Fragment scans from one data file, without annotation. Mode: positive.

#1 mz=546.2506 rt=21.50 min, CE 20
523.2350(100);
505.2244(32);
486.2534(8);
546.2496(8);
504.2641(7);
479.2453(7);
461.2343(5)

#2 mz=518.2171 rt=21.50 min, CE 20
518.2182(100);
342.1783(36);
341.1750(11);
434.1973(10);
324.1677(5);
186.0196(2)

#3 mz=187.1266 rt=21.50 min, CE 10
187.1265(100);
88.0218(18);
163.9650(11);
119.9754(9);
163.9404(7);
145.9545(6);
142.9913(3);
114.9717(2);
141.9834(2);
101.9647(2);
181.9510(1);
142.0685(1);
83.0856(1);
144.9569(1);
145.1012(1);
105.0481(1)

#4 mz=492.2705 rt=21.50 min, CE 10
492.2696(100);
474.2602(1)

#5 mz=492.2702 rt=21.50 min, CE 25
492.2696(100);
474.2597(8);
466.2435(2);
316.1954(1);
178.2276(1)

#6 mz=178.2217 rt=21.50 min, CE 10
155.9748(100);
154.9358(49);
155.9335(17);
172.9815(14);
88.0215(10);
137.9876(8);
114.0914(6)

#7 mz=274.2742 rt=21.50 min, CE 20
274.2744(100);
196.1124(2);
256.2640(1)

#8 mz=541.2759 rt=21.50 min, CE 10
541.2747(100);
541.2007(2);
541.2057(2)

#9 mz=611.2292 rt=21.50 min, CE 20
472.2359(100);
570.2016(7);
552.2312(5)

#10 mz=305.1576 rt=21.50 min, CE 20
305.1576(100)

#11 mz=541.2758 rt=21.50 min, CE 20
541.2746(100);
457.1814(4);
365.2659(2);
383.1502(2);
69.9387(1);
178.2148(1)

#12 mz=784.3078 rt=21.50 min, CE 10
593.2258(100);
593.7276(46);
402.1440(30);
365.1601(25);
584.2197(6)

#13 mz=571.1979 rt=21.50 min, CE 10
571.1979(100);
473.1498(60);
237.0331(4);
418.1186(3)

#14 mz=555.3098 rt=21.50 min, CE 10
555.3101(100)

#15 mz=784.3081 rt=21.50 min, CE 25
161.1329(100);
365.1603(37);
361.0967(36);
402.1446(35);
421.1179(26);
393.1395(8);
162.1363(7);
403.1074(7);
314.1282(5);
366.1636(5)

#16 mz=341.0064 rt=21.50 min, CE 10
341.0067(100);
261.0497(8);
262.1438(4);
301.0751(3);
277.0447(1);
301.1474(1);
323.1853(1);
323.2214(1);
262.0531(1);
322.2029(1)

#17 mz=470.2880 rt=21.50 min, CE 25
470.2875(100)

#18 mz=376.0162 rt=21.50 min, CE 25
353.0001(100);
371.0107(98);
307.0488(40);
334.9895(24);
325.0053(15);
325.0594(14);
376.0161(13);
289.0387(12);
354.0034(11);
372.0141(10);
330.0647(8);
244.0181(6);
343.0158(5);
306.9948(4);
305.0345(4);
308.0522(4)

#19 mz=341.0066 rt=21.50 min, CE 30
261.0498(100);
262.1438(15);
217.0600(10);
262.0532(10);
173.0121(5);
277.0450(4)

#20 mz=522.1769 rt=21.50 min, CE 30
328.1340(100);
192.1179(74);
190.1022(73);
330.1497(66);
178.1023(43);
346.1447(41);
83.0122(23);
101.0228(22);
148.0678(20);
191.1107(16);
329.1380(14);
177.0945(14);
73.0279(13);
151.0385(13);
70.0646(10);
345.2400(10);
208.1127(9);
176.0866(9);
331.1531(8);
111.0071(8);
137.0227(8);
109.0443(7)

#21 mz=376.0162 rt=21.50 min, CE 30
307.0489(100);
353.0002(91);
371.0108(57);
289.0383(50);
325.0053(36);
215.0015(27);
334.9896(25);
306.9949(16);
325.0594(16);
244.0180(14);
245.0484(14);
227.0379(14);
233.0120(13);
308.0521(10);
354.0032(10);
330.0647(9);
376.0162(8);
372.0142(6);
234.0200(6);
271.0276(5);
312.0543(5);
290.0415(5)

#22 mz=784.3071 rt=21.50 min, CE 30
161.1324(100);
361.0962(41);
421.1174(21);
365.1597(13);
403.1066(9);
162.1357(8);
362.0996(5);
201.1274(4)

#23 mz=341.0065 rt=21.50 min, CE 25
261.0497(100);
262.1438(19);
341.0067(10);
262.0532(10);
277.0447(7)

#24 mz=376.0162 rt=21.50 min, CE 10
371.0109(100);
353.0002(36);
372.0142(11);
376.0149(10);
348.0403(6);
334.9899(5)

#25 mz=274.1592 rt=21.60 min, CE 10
274.1591(100);
251.8988(11);
196.1121(10);
250.9007(7);
269.9095(3);
268.9115(3);
232.9974(2);
232.9278(2);
233.8881(2);
233.9969(2);
210.9805(2);
232.8912(2);
256.2135(1);
190.9865(1);
234.0317(1);
233.0228(1);
233.0369(1);
180.9509(1);
59.0026(1);
91.9012(1);
92.8713(1);
103.9177(1)

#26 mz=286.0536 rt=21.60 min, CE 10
286.0531(100);
263.0370(39);
244.9975(7);
274.1243(4);
281.0473(3);
258.0326(3);
245.0269(2);
260.0485(2);
134.0893(2);
265.1174(2);
113.0717(2);
187.7759(2);
161.8969(2)

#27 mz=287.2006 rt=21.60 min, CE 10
287.2008(100);
240.9100(10);
222.8988(10);
264.8728(10);
269.1899(7);
80.9478(6);
204.8889(5);
245.9147(4);
263.9262(4);
229.9958(3);
228.9982(3);
282.8834(3);
269.2271(3);
206.0313(3);
269.1533(2);
102.0155(2);
83.9506(2);
246.8635(2);
218.8679(2);
223.9028(2);
188.0503(2);
110.9593(2)

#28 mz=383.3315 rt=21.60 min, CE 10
383.3308(100);
359.9110(4);
178.2289(3);
342.8962(2);
354.9079(2);
226.2679(2);
295.6925(2);
357.6516(2);
336.8965(2);
305.8741(2);
106.0140(2);
361.1679(2);
366.4444(2);
241.2736(2);
323.0623(2);
359.0554(2);
147.1178(2);
336.9703(2);
331.1227(2);
117.0296(2);
246.0612(1);
218.2496(1)

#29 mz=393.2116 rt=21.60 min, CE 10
393.2089(100);
346.9261(5);
364.9362(4);
375.2161(3);
99.9053(2);
74.9068(2);
186.2387(2);
266.2828(2);
153.1968(2);
120.0760(2);
338.9752(1);
55.0277(1)

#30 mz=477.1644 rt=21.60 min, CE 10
477.1642(100);
343.1425(14);
460.2847(11);
373.1516(9);
375.1333(9);
459.2770(7);
283.1209(6);
284.1945(6);
458.1163(6);
67.8865(5);
147.8920(5);
398.7144(5);
271.8978(5);
403.1593(4);
399.9532(3);
467.1662(3);
220.8103(3);
466.4545(3)

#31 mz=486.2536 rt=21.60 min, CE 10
486.2546(100);
462.8575(2);
466.1601(2);
236.1108(2);
194.9554(2);
355.2701(2);
124.0520(2);
450.8773(2);
290.1075(2);
63.9297(2)

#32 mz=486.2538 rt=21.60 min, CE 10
486.2538(100);
463.2008(10);
439.8451(6);
444.8483(5);
257.2262(5);
476.0668(5);
401.9316(5);
209.8431(5);
178.9200(5);
259.2569(5);
77.8840(4);
60.8952(4);
181.2206(4);
370.3623(4);
178.8872(4);
297.8373(3);
334.2423(3);
172.1881(3);
117.0163(2)

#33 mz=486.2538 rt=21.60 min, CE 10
486.2541(100);
78.0388(2);
430.0736(2);
114.1143(2);
242.0798(2);
478.3491(2);
169.0682(2);
197.8399(2);
234.0335(2);
189.0734(2);
288.9997(2);
363.7377(2);
311.1896(2);
207.8005(1);
186.2290(1)

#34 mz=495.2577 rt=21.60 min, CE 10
495.2579(100);
319.2253(11);
74.0384(6);
76.9256(6);
299.2021(6);
127.1415(5);
147.0574(5);
239.2930(5);
268.9099(4);
292.9993(3);
55.0134(3)

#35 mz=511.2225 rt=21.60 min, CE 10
511.2217(100);
377.1996(7);
178.2283(7);
391.1794(5);
501.8397(5);
209.8880(4);
319.8350(4);
451.2021(4);
164.8537(4);
170.0836(4);
329.2773(4);
371.9404(4);
191.1558(3);
319.6685(3);
251.0267(2);
269.7104(2);
177.0717(2)

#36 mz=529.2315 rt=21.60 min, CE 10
529.2319(100);
335.1519(12);
317.7919(6);
353.1624(6);
70.1026(5);
283.1034(5);
146.8675(5);
472.8213(5);
357.4329(5);
163.1953(5);
454.2321(5);
236.7816(5);
265.0714(5);
82.1116(5);
444.9420(4);
263.2277(4);
232.1500(4);
96.9451(3);
199.8748(3);
209.1357(3);
242.9861(3)

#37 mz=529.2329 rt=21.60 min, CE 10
529.2328(100);
257.2268(22);
276.0591(2);
518.3168(2);
353.2011(2);
376.2801(2);
520.1799(2);
136.0587(2);
399.3428(2);
344.2539(2);
61.0263(2);
164.9498(2);
123.1230(1);
233.9571(1);
105.9216(1)

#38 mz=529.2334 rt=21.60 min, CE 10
529.2328(100);
152.0802(5);
173.0781(5);
407.3477(5);
162.9205(4);
75.1073(4);
270.1729(4);
341.3084(4);
319.2895(4);
383.9058(4);
104.8943(3);
77.8836(2)

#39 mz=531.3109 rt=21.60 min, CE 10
531.3102(100);
508.2556(4);
287.8935(4);
389.3127(3);
416.8526(3);
174.0349(3);
233.0255(3);
75.0414(3);
113.8869(3);
154.1697(3);
392.7463(3);
401.9921(3);
520.9401(3);
190.1132(3);
78.0610(3);
95.8913(2);
184.8033(2);
160.0856(2);
110.0710(2);
202.9566(2)

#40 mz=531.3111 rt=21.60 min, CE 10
531.3115(100);
490.2467(14);
131.8406(7);
82.0288(7);
277.2207(6);
143.0247(6);
93.0665(6);
283.6883(6);
129.8847(6);
124.1134(6);
311.0678(6);
225.7585(4);
117.1239(4)

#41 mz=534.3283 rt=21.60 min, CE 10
534.3279(100);
358.2960(3);
516.3017(3);
212.9918(2);
362.2592(2);
408.6608(2);
219.2696(2);
516.5208(2);
265.0032(2);
210.1325(2);
206.9425(2);
51.8976(2);
476.2645(2);
210.0346(2);
478.7979(2);
164.1821(2);
59.0014(1);
78.9095(1);
110.1466(1)

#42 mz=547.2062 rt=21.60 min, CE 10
547.2071(100);
524.2416(7);
349.6521(6);
382.7925(6);
229.9992(6);
144.9295(6);
333.2837(6);
134.8962(6);
475.1717(5);
538.2665(5);
53.0683(5);
455.1533(5);
178.1283(5);
173.8195(5);
103.9644(5);
299.7845(4);
78.0129(3);
195.2523(3)

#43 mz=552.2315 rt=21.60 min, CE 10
552.2292(100);
529.2156(28);
358.2822(11);
511.2078(7);
301.1923(6);
480.5303(5);
279.2183(5);
317.8410(5);
345.0834(5);
66.0115(5);
331.8091(5);
425.9751(5);
69.0651(5);
299.9074(5);
135.1210(4);
331.8291(4);
165.9551(4);
78.0131(4);
112.9928(4);
161.8246(3)

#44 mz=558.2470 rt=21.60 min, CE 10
558.2443(100);
142.9387(57);
438.2980(47);
460.2812(9);
171.0986(6);
251.1920(6);
122.1324(6);
131.9941(6);
358.9748(6);
160.9097(6);
139.9597(6);
154.0177(5);
535.6984(5);
60.0392(3)

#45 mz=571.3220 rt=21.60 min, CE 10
299.2364(100);
335.2575(100);
317.2471(76);
114.0656(21);
475.2694(18);
300.2398(16);
571.3190(15);
493.2798(14);
336.2613(14);
318.2504(12);
61.0389(7);
511.2894(6);
476.2721(4)

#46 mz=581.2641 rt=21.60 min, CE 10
581.2640(100);
387.3263(7);
351.3042(6);
369.3170(4);
120.1409(4);
536.0653(4);
352.1435(3);
545.3515(3);
58.9728(3);
521.8235(3);
410.1196(3);
83.1179(3);
549.5422(3);
125.8613(2)

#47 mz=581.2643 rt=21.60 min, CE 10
581.2642(100);
260.9924(6);
369.3156(5);
387.3268(4);
247.2145(4);
402.7399(4);
492.2713(4);
335.9616(4);
99.0141(4);
125.1125(4);
262.1219(4);
518.0276(4);
460.1051(4);
224.2304(4);
291.1371(3);
186.1298(3);
62.0802(2)

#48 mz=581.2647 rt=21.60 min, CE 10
581.2647(100);
553.2694(5);
178.2282(5);
260.9916(4);
535.2599(3);
159.2064(3);
429.2872(3);
221.9352(3);
279.0037(3);
390.4124(3);
544.9998(3);
53.0642(2);
230.0771(2);
272.1121(2);
151.8213(2)

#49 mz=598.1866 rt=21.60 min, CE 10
598.1870(100);
422.1546(13);
230.7589(3);
81.9420(2);
272.7671(2);
215.8353(2);
201.8335(2);
137.8180(2);
462.8936(2);
117.1177(2);
81.0550(1);
170.1472(1)

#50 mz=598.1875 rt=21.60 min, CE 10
598.1870(100);
422.1556(14);
178.2267(4);
152.8794(2);
458.0638(2);
192.2279(2);
433.5029(1);
247.9083(1);
525.9073(1);
290.1483(1);
180.9290(1);
563.9256(1);
134.8883(1);
72.0522(1)

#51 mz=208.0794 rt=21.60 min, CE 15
125.9866(100);
116.9622(97);
143.9971(60);
157.9888(58);
208.0796(52);
84.9600(52);
134.9729(39);
166.9887(15);
102.9706(12);
167.0130(10);
184.9693(7);
115.9643(6);
184.9913(5);
185.9885(4)

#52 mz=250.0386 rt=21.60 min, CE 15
227.0215(100);
229.0016(22);
227.0390(22);
226.9235(12);
209.0113(12);
58.0650(9);
250.0377(9);
189.9716(7);
207.9819(6)

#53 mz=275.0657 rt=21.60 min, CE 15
275.0655(100);
210.9805(1);
197.1156(1)

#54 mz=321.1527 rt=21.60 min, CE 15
321.1519(100);
274.8540(4);
256.8437(4);
275.1749(3);
303.2322(3);
279.8593(3);
256.8941(2);
202.0389(2);
184.0279(2);
303.1947(2);
257.8421(2);
80.9480(2);
293.1134(2);
297.8717(1);
301.8416(1);
303.1572(1);
86.0610(1);
284.9572(1);
75.0778(1);
298.1108(1);
256.9079(1);
132.9870(1)

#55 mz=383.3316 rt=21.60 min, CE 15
383.3309(100);
336.8965(12);
283.2425(6);
360.8579(5);
342.9689(4);
130.0296(4);
354.9079(4);
76.0235(4);
161.1331(4);
252.0755(4);
65.0334(2);
132.0101(2)

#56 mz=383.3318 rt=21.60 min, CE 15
383.3315(100);
336.8958(5);
343.1591(3);
301.2542(3);
361.1690(2);
143.1362(2);
336.0974(2);
51.9885(2);
283.2443(2);
245.8279(2);
136.0476(2)

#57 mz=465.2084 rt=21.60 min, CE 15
465.2096(100);
289.1772(25);
429.2910(5);
84.9533(5);
195.1988(5);
90.9675(4);
358.1672(4);
160.1929(4)

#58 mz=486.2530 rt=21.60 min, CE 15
486.2556(100);
408.3145(4);
275.2002(4);
87.8889(4);
371.9207(4);
440.8466(3);
81.0474(3);
132.8503(3);
406.0713(3);
350.9719(3);
424.9632(3);
448.2469(3);
391.1140(3);
76.9246(2);
72.9651(2)

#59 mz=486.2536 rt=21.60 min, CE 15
486.2538(100);
439.8456(7);
257.2269(6);
463.2027(5);
350.8933(4);
365.9137(3);
131.9527(3);
79.9697(3);
279.0325(3);
107.0175(2)

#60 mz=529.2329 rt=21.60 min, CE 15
529.2328(100);
257.2271(15);
353.2020(10);
178.2254(6);
509.4740(5);
353.2309(4);
371.2086(4);
441.6907(4);
458.1692(4);
293.0895(4);
494.4131(4);
219.9556(4);
135.8845(4)

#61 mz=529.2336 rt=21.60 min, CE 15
529.2331(100);
353.2000(8);
257.2265(6);
178.2289(2);
353.1405(2);
109.9994(1);
111.8564(1);
248.8016(1);
371.2106(1);
226.1414(1);
492.0797(1);
443.6893(1);
198.2281(1);
427.0154(1);
267.2239(1);
153.0485(1);
310.3596(1);
245.8732(1);
51.9246(1)

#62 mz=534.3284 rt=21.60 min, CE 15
534.3279(100);
358.2987(15);
178.2264(8);
297.2435(3);
344.1818(2);
305.2103(2);
449.3459(2);
199.9392(2);
245.0381(2);
410.0703(2);
437.0429(2);
61.0356(2);
266.0923(1);
74.9402(1)

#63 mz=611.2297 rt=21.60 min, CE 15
472.2355(100);
570.2037(34);
588.2147(13);
552.2283(7);
471.3067(7);
477.1667(7);
212.0550(7);
507.0700(7);
347.9979(6);
384.9422(6);
263.7964(6);
503.1084(6);
52.0447(6);
149.8561(6);
571.6688(6)

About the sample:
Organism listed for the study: Homo sapiens
Data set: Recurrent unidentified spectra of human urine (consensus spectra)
